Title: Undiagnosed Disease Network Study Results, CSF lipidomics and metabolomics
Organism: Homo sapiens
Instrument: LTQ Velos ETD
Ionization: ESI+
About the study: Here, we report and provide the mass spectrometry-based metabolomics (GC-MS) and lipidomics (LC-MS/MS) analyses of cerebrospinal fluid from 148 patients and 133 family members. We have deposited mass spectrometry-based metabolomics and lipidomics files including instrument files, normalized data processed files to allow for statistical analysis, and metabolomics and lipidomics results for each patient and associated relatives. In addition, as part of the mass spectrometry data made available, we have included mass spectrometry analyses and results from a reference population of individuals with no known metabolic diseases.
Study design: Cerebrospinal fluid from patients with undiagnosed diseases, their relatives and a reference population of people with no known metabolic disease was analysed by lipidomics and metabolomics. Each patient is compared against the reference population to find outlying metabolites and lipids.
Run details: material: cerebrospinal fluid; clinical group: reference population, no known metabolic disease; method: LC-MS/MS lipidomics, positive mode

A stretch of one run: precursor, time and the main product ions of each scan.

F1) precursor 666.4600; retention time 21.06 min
strong (>30%): 496.271 497.274 498.277 553.336 554.339 610.402
medium (5-30%): 440.209 441.210 442.214 552.334 609.398
weak (<5%): 94.112 159.992 283.260 289.108 311.079 355.987 435.018 437.128 439.500 495.275 505.881 621.250 655.488 666.469

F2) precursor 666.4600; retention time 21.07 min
strong (>30%): 609.605 610.372
medium (5-30%): 553.366 554.329
weak (<5%): 552.356 608.604 611.139 649.455 666.464

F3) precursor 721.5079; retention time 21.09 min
strong (>30%): 184.099 233.190 483.184 494.057 638.473 648.549 663.463 703.765
medium (5-30%): 185.209 326.687 329.410 382.375 383.023 387.186 397.144 401.320 477.132 500.962 519.674 541.452 553.520 561.440 607.414 660.843 661.971

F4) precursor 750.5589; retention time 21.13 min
strong (>30%): 184.074
medium (5-30%): 185.078 358.878 742.514
weak (<5%): 190.132

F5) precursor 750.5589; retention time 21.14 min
strong (>30%): 750.562
medium (5-30%): 184.007 390.300 609.525 625.504 626.539 663.541 686.938 691.509 707.564 732.562 733.471
weak (<5%): 185.084 392.418 429.426 484.281 562.283 597.659 607.413 659.458 665.447 689.678 690.457 692.513 710.628 712.054 714.568 715.495

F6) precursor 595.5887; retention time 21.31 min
strong (>30%): 281.296 282.280 299.307
medium (5-30%): 213.056 296.294 310.312 357.353 452.749 479.783 537.535
weak (<5%): 112.892 165.019 172.111 180.836 180.845 210.177 486.074

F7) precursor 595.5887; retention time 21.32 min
strong (>30%): 537.437
medium (5-30%): 535.287 577.533
weak (<5%): 311.257 325.310 339.377 349.201 353.198 392.974 449.272 457.438 464.295 465.239 483.525 509.930 510.988 521.185 538.241 567.464 576.643 578.582 586.282 587.175

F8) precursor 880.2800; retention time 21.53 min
strong (>30%): 237.080
medium (5-30%): 163.061 238.081 239.077 311.099
weak (<5%): 149.045 207.032 207.070 223.065 225.048 281.052 312.099 313.097

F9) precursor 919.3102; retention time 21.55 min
strong (>30%): 818.590 833.870 834.604 858.750 859.651 901.564
medium (5-30%): 309.334 312.376 492.453 532.329 733.617 768.615 769.640 787.593 798.622 812.197 831.710 842.598 855.459 856.654 860.762 861.664 875.398 882.892 883.696 884.817 900.566 902.789

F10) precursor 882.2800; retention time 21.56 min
strong (>30%): 237.080 238.081 239.076
medium (5-30%): 163.061 240.078
weak (<5%): 165.057 207.069 209.065 223.065 225.062 241.074 311.098 312.100 313.097

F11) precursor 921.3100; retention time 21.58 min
strong (>30%): 220.978 492.386 789.573 801.515 822.688 836.437 860.673 861.728 862.672 879.560 880.675 903.776
medium (5-30%): 337.249 568.405 593.179 594.364 609.305 623.227 629.268 717.832 733.404 747.888 787.705 819.720 837.389 838.809 885.931 910.048

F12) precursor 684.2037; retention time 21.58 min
strong (>30%): 221.085 341.019 355.071 359.030
medium (5-30%): 147.066 149.045 207.033 223.065 225.044 239.096 267.000 281.052 285.011 299.063 400.986 429.090 475.005
weak (<5%): 167.056 209.012 295.105 324.988 326.967 342.999 344.978 415.038 418.997 489.058

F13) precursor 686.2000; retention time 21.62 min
strong (>30%): 149.045 221.085 225.044 341.019 342.019 343.016 355.071 357.069 359.030 360.030 361.027 431.088
medium (5-30%): 147.066 207.033 222.086 223.081 227.040 239.096 267.000 281.052 283.049 285.011 299.062 356.071 400.988 402.984 429.090 430.092

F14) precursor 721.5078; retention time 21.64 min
strong (>30%): 184.074
medium (5-30%): 101.858 109.915 155.100 188.139 190.003 196.995 307.840 353.766 371.167 479.258 494.543 530.703 665.149

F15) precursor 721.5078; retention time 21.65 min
strong (>30%): 591.220 636.168 661.319 663.534 685.418 703.512 704.513
medium (5-30%): 184.055 329.236 401.109 403.228 415.121 529.325 547.370 565.590 618.471 621.658 623.093 639.345 647.501 649.761 662.434 664.374 665.394 675.436 677.143 683.076 691.674

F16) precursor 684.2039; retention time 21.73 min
strong (>30%): 221.085 341.019 355.071 359.030 429.090
medium (5-30%): 147.066 149.045 207.033 223.064 225.044 239.096 267.000 281.052 285.011 299.063 400.986 475.006
weak (<5%): 167.056 209.012 295.105 324.988 415.039 418.997 489.064 569.407

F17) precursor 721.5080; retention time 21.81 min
strong (>30%): 184.074
medium (5-30%): 94.040 119.951 162.154 169.015 188.993 196.232 268.795 309.370 348.989 369.177 438.801 442.893 547.820 669.781 689.931

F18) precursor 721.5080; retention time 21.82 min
strong (>30%): 661.602 663.570 685.484 703.420 704.463
medium (5-30%): 184.056 255.234 283.297 293.135 387.406 409.295 437.329 465.229 467.047 537.277 539.465 589.493 591.414 598.693 606.555 613.307 633.415 636.181 639.272 647.809 648.995 677.813 689.440

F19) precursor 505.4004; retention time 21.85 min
strong (>30%): 99.090 138.853 155.199 164.052 176.214 202.823 211.232 314.710 373.209 443.922 446.016 447.288 467.360 468.240

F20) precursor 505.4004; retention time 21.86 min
strong (>30%): 497.002
medium (5-30%): 412.192 445.077 446.260 447.228 475.253 487.371 488.342
weak (<5%): 151.064 159.184 181.067 253.112 277.307 311.316 362.178 376.346 377.307 384.212 404.205 417.395 420.099 420.796 431.231 449.544 469.219 470.069 497.854 499.182

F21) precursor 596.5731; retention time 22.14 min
strong (>30%): 94.107 109.966 133.087 147.862 214.055 216.747 520.375

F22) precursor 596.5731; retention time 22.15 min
strong (>30%): 579.521
medium (5-30%): 467.286 523.362 536.387 537.286 538.403 577.668 578.468
weak (<5%): 296.239 384.309 411.306 469.439 478.547 503.428 509.315 511.126 518.968 520.273 533.940 539.275 540.363 551.531 553.397 559.828 561.407 566.425 586.786 587.705

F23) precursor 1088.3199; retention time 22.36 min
strong (>30%): 443.223 766.557 850.555 856.735 899.607 988.794 1003.350 1028.237 1030.171 1030.959 1039.433 1044.922 1049.194 1058.344 1069.815 1073.392
medium (5-30%): 268.936 519.329 608.200 786.484 791.404 800.414 924.743 972.912 983.644 1009.220 1010.138 1070.463

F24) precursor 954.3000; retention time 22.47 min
strong (>30%): 237.080
medium (5-30%): 238.081 239.076 311.099
weak (<5%): 149.045 163.061 207.069 223.064 225.045 281.052 312.099 313.096

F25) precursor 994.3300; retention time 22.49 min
strong (>30%): 908.589 909.686 934.403 935.568 975.836 976.782
medium (5-30%): 537.381 623.357 635.381 697.061 741.356 781.545 797.466 811.863 823.768 826.726 831.899 866.600 875.223 876.933 890.152 931.612 933.539 936.551 957.558 963.620 977.686 986.086

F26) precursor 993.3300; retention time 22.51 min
strong (>30%): 933.360 934.740 935.876 975.187 975.834 976.684
medium (5-30%): 397.394 639.518 679.479 792.409 821.288 822.829 823.697 824.641 825.829 835.605 859.657 864.259 875.336 879.408 887.205 890.302 895.054 907.685 908.737 930.816 955.788 964.677

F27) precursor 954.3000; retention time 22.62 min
strong (>30%): 237.080
medium (5-30%): 238.081 239.076
weak (<5%): 149.045 163.061 207.069 221.084 223.064 225.046 281.052 311.099 312.099 313.097

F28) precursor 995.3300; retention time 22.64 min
strong (>30%): 893.966 909.944 910.839 934.688 935.809 937.048 937.670 976.696 977.610 985.880
medium (5-30%): 569.568 691.548 733.393 738.471 741.539 770.584 787.981 795.499 849.523 852.574 905.846 907.010 909.007 913.386 938.746 957.010 958.511 978.737

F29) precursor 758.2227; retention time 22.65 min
strong (>30%): 149.045 221.085 281.052 299.062 341.019 355.071 359.030 415.038
medium (5-30%): 147.066 167.056 207.033 225.044 239.096 267.000 285.011 326.967 344.977 400.986 429.090 475.005
weak (<5%): 209.012 223.064 283.264 295.104 309.279 324.987 460.952 503.108

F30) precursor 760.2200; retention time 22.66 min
strong (>30%): 149.045 221.085 281.052 282.052 283.049 299.062 341.019 342.019 343.016 355.071 359.030 415.037 417.035
medium (5-30%): 147.066 184.074 207.033 222.085 223.081 225.043 239.096 300.063 301.060 356.071 357.069 360.030 361.027 416.038 431.088

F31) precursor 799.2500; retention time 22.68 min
strong (>30%): 184.027
medium (5-30%): 739.684 781.615
weak (<5%): 547.305 738.834 740.622

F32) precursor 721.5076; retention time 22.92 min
strong (>30%): 108.993 150.050 166.178 189.000 197.773 304.376 326.936 371.160 385.180 387.093

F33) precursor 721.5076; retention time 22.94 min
strong (>30%): 721.501
medium (5-30%): 661.266 663.367 703.632
weak (<5%): 387.210 388.375 415.246 423.125 465.344 535.513 549.253 591.229 607.166 621.995 635.739 636.453 637.186 639.173 647.389 662.173 673.484 677.614 685.319 686.364 691.430 700.473 703.029 704.491

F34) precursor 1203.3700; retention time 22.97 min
strong (>30%): 932.816 987.282 1019.966 1058.393 1106.795 1145.616 1185.293 1186.176 1194.967
medium (5-30%): 485.179 504.006 574.263 841.261 857.477 867.695 990.959 1015.873 1020.886 1027.543 1044.463 1059.969 1066.782 1075.876 1083.850 1115.554 1118.547 1144.832 1146.529

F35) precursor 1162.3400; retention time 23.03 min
strong (>30%): 429.687 431.002 755.483 836.795 1077.779 1112.494 1113.181 1117.940 1124.863 1144.051
medium (5-30%): 490.588 556.573 715.815 727.518 754.761 782.929 784.854 800.773 818.953 849.869 925.821 1076.961 1099.202 1103.342 1118.730 1123.718 1127.290 1144.885

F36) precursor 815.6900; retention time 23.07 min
strong (>30%): 184.022 185.042 797.744
medium (5-30%): 186.050
weak (<5%): 796.790

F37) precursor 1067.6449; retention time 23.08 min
strong (>30%): 843.396 899.458 955.520
medium (5-30%): 787.332 1011.583
weak (<5%): 1067.640

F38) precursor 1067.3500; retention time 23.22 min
strong (>30%): 1011.617
medium (5-30%): 955.654
weak (<5%): 1008.742 1012.354 1013.856 1049.673

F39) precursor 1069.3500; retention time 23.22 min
strong (>30%): 957.668 1012.740 1013.705
medium (5-30%): 439.090 467.349 769.091 788.625 861.577 953.875 993.622 1006.686 1011.557 1050.972 1051.766
weak (<5%): 418.159 813.586 868.749 870.685 941.237 1014.464

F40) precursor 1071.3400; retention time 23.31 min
strong (>30%): 446.134 521.184 1014.764 1015.709 1048.147 1052.873 1053.810
medium (5-30%): 383.122 505.412 629.675 705.352 790.550 833.526 835.861 861.925 872.853 958.967 986.338 990.792 997.391 1011.703 1012.605 1013.510 1022.815 1025.008 1031.749 1038.617 1054.796

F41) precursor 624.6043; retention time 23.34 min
strong (>30%): 387.403 564.624 566.427 606.599 607.508 616.245
medium (5-30%): 157.099 179.026 209.173 221.103 311.261 325.264 379.384 383.406 386.438 436.308 450.329 473.195 537.446 548.532 550.801 553.660 560.881 581.378 588.345 589.625 603.446 612.033

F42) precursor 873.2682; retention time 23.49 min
strong (>30%): 710.609 711.658 812.894 813.772 814.647 815.612 854.772 855.647
medium (5-30%): 310.345 482.409 504.210 508.477 516.144 575.605 715.345 748.610 771.650 785.689 787.562 788.757 790.652 796.660 798.848 827.991 836.590 837.276 841.607 856.566

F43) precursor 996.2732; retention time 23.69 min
strong (>30%): 237.050
medium (5-30%): 281.104 311.062 341.004 355.058 371.089 385.105 429.064 445.179 459.146 503.102 519.186 607.151 741.582
weak (<5%): 207.045 266.983 285.006 414.920 533.170 681.247 740.681 910.669 911.689 959.768 963.633 964.365 977.823 978.860

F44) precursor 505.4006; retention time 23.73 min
strong (>30%): 487.220 488.364 496.897 497.520
medium (5-30%): 253.129 282.953 416.352 417.125 420.155 445.326 446.247 447.320 448.163 461.176 463.370 469.435 470.414
weak (<5%): 320.255 341.274 365.277 377.963 389.264 424.165 428.469 431.214 443.257 464.410 499.540

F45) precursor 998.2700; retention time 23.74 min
strong (>30%): 237.015
medium (5-30%): 238.010 239.024 281.228 311.059 312.126 313.043 341.095 355.038 356.135 371.086 429.076 431.099 445.099 504.124 609.207 937.732 979.880 980.834
weak (<5%): 373.204 447.183 461.073 505.159 535.125 607.074 608.238 938.709 939.902

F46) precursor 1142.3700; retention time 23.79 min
strong (>30%): 690.487 857.281 858.936 945.603 953.679 1016.451 1057.682 1083.207 1083.841 1092.934 1104.162 1106.609 1109.573 1113.778 1123.824
medium (5-30%): 310.282 1082.349 1124.938

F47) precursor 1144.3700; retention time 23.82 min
strong (>30%): 620.176 809.575 821.850 900.755 994.509 1058.947 1086.148 1113.723 1126.408 1127.641 1135.272
medium (5-30%): 666.652 760.130 765.560 784.739 799.450 837.782 868.320 974.648 993.132 996.524 1012.624 1084.605 1094.876 1096.660 1099.928 1104.997 1114.482

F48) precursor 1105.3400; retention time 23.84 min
strong (>30%): 1056.324
medium (5-30%): 1055.398
weak (<5%): 237.014 238.079 239.113 684.202 833.373 834.309 1042.368 1054.191

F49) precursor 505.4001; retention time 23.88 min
strong (>30%): 487.664 497.034
medium (5-30%): 281.167 417.145 419.158 423.159 431.236 445.268 446.413 447.245 448.249 463.942 486.751 488.887
weak (<5%): 155.146 206.781 253.149 283.122 329.242 347.383 350.873 375.237 387.181 393.110 405.404 421.294 449.192 477.343

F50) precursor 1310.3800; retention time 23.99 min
strong (>30%): 1260.771 1261.410 1292.699
medium (5-30%): 342.249 355.025 356.215 429.200 429.992 503.210 504.265 662.478 949.000 997.513 1090.853 1107.105 1161.065 1178.291 1179.147 1187.918 1205.046 1223.247 1225.175 1244.306 1249.710 1253.138 1265.656 1275.291 1285.566

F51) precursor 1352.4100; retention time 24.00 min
strong (>30%): 708.244 864.018 1003.647 1036.887 1097.578 1104.104 1164.032 1186.953 1240.283 1261.521 1266.132 1293.802 1302.873 1303.880 1314.166 1316.063
medium (5-30%): 945.854 992.447 1095.940 1115.022 1130.122 1192.129 1266.950 1279.727 1292.080 1308.433 1320.946 1332.120
